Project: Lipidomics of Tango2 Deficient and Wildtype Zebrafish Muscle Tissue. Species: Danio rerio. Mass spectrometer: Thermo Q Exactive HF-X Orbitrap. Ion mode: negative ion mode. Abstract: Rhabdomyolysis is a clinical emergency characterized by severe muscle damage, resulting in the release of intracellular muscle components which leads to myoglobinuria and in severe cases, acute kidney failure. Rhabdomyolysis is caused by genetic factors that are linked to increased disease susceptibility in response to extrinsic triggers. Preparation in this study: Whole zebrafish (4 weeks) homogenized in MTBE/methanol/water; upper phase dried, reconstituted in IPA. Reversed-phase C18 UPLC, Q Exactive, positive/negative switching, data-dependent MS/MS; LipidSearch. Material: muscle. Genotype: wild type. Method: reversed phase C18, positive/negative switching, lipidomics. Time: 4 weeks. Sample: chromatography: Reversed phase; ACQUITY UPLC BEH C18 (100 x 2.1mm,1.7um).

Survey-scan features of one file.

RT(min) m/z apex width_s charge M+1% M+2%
10.08 768.5571 1.4e8 9 1 51 13
10.08 911.5678 4.5e7 7 1 58 17
10.08 1643.1160 3.7e7 6 1 97 55
10.08 1669.1315 2.4e7 6 1 102 44
10.08 1721.0897 7.7e6 6 1 99 56
10.08 1772.1144 6.9e6 5 1 102 61
10.10 1612.1573 1.6e7 6 1 95 43
10.10 1618.1086 1.1e7 10 1 117 -
10.12 1522.0910 1.2e7 7 1 82 59
10.12 1621.1673 9.4e6 5 - - -
10.12 1595.1498 6.8e6 5 - - -
10.14 836.5850 1.5e8 6 1 52 15
10.14 738.5103 8.4e7 7 1 50 -
10.14 776.5621 6.0e7 6 1 51 14
10.14 862.6010 2.3e7 6 1 56 -
10.16 764.5229 9.6e7 7 1 49 15
10.16 867.5975 8.0e6 7 1 42 -
10.16 1584.1119 7.8e6 9 1 97 -
10.16 904.6111 7.5e6 7 1 52 -
10.16 1572.1061 7.0e6 7 1 113 -
10.16 946.6197 6.9e6 6 1 68 -
10.18 698.5595 2.6e7 7 1 50 13
10.18 840.5804 2.5e7 6 1 50 16
10.18 744.5672 1.5e7 6 1 52 -
10.18 780.5571 1.0e7 7 1 47 -
10.20 852.5786 2.4e8 7 1 55 29
10.20 792.5570 1.1e8 7 1 49 23
10.20 1642.1095 1.1e7 6 - - -
10.20 1636.1582 7.9e6 11 1 95 74
10.20 1660.1590 7.3e6 6 1 109 -
10.22 878.5941 7.6e7 9 1 53 -
10.22 761.5839 2.7e7 6 1 42 -
10.22 701.5621 2.5e7 7 1 43 9
10.22 734.5146 2.2e7 7 1 45 11
10.22 808.5531 1.5e7 6 1 48 13
10.22 890.5937 7.8e6 6 1 60 -
10.24 861.5522 1.9e8 7 1 49 15
10.24 785.5840 4.3e7 7 1 48 13
10.24 725.5625 3.9e7 7 1 46 13
10.24 923.5685 1.1e7 6 1 44 18
10.24 1554.0880 1.0e7 6 1 109 -
10.24 728.5709 9.1e6 7 1 38 -
10.24 1580.1033 8.8e6 8 1 128 75
10.24 752.5698 7.8e6 7 1 45 -
10.26 746.5154 4.4e8 6 1 47 -
10.26 689.5620 2.4e7 7 1 41 11
10.26 749.5833 2.3e7 7 1 53 12
10.26 554.5167 1.7e7 7 1 39 -
10.26 600.5228 7.8e6 6 1 32 -
10.26 1521.0519 6.9e6 5 - - -
10.28 772.5310 2.3e8 7 1 65 22
10.28 776.5247 2.0e8 6 1 49 13
10.28 575.5400 5.6e7 6 1 34 7
10.28 529.5342 5.4e7 6 1 34 5
10.28 764.5511 5.3e7 5 1 49 -
10.28 704.5254 2.8e7 7 1 43 10
10.28 1530.0939 2.2e7 6 1 82 48
10.28 797.6072 1.9e7 6 1 41 14
10.28 1492.0783 1.1e7 6 1 104 -
10.28 1560.1059 1.0e7 6 - - -
10.28 737.5857 8.6e6 6 1 49 -
10.30 714.5100 7.1e7 7 1 49 -
10.30 1518.0943 1.2e7 7 1 86 -
10.30 895.5736 8.1e6 7 1 68 -
10.32 790.5647 1.3e8 7 1 48 -
10.32 740.5258 1.1e8 6 1 43 -
10.32 730.5415 5.8e7 7 1 50 11
10.32 1548.1089 1.1e7 10 1 92 56
10.32 1486.0910 7.5e6 5 1 74 -
10.34 816.5794 1.7e8 7 1 54 -
10.34 756.5570 7.3e7 7 1 50 12
10.34 1562.1278 7.7e6 10 1 95 -
10.36 810.5315 3.0e7 15 1 50 -
10.36 760.5153 1.9e7 8 1 45 -
10.36 1536.1083 1.5e7 7 1 100 58
10.36 1510.0900 9.3e6 7 1 109 65
10.36 858.5918 7.4e6 6 1 50 -
10.38 764.5257 5.0e8 6 1 49 14
10.38 1530.0589 1.5e7 5 1 96 -
10.38 761.5824 1.2e7 6 - - -
10.40 911.5681 6.9e7 7 1 60 20
10.40 850.6002 2.9e7 7 1 47 -
10.40 812.5836 2.3e7 7 1 51 11
10.40 838.5998 1.9e7 6 1 50 -
10.40 753.5299 1.4e7 6 1 31 -
10.40 752.5630 1.0e7 6 1 35 -
10.40 884.6050 1.0e7 6 1 52 18
10.42 887.5679 1.7e8 7 1 50 16
10.42 904.6100 6.0e7 6 1 55 -
10.42 1598.1203 2.3e7 6 1 110 64
10.42 844.5893 2.2e7 6 1 57 -
10.42 552.5013 1.5e7 7 1 31 -
10.42 747.4990 1.3e7 16 - - -
10.44 1624.1404 1.6e7 7 1 91 62
10.46 878.5943 6.2e8 7 1 54 18
10.46 818.5734 2.4e8 7 1 50 18
10.46 1712.1892 3.9e7 5 1 108 69
10.46 1650.1734 1.3e7 7 1 112 71
10.46 862.6011 6.8e6 7 - - -
10.48 866.5942 3.0e7 7 1 57 18
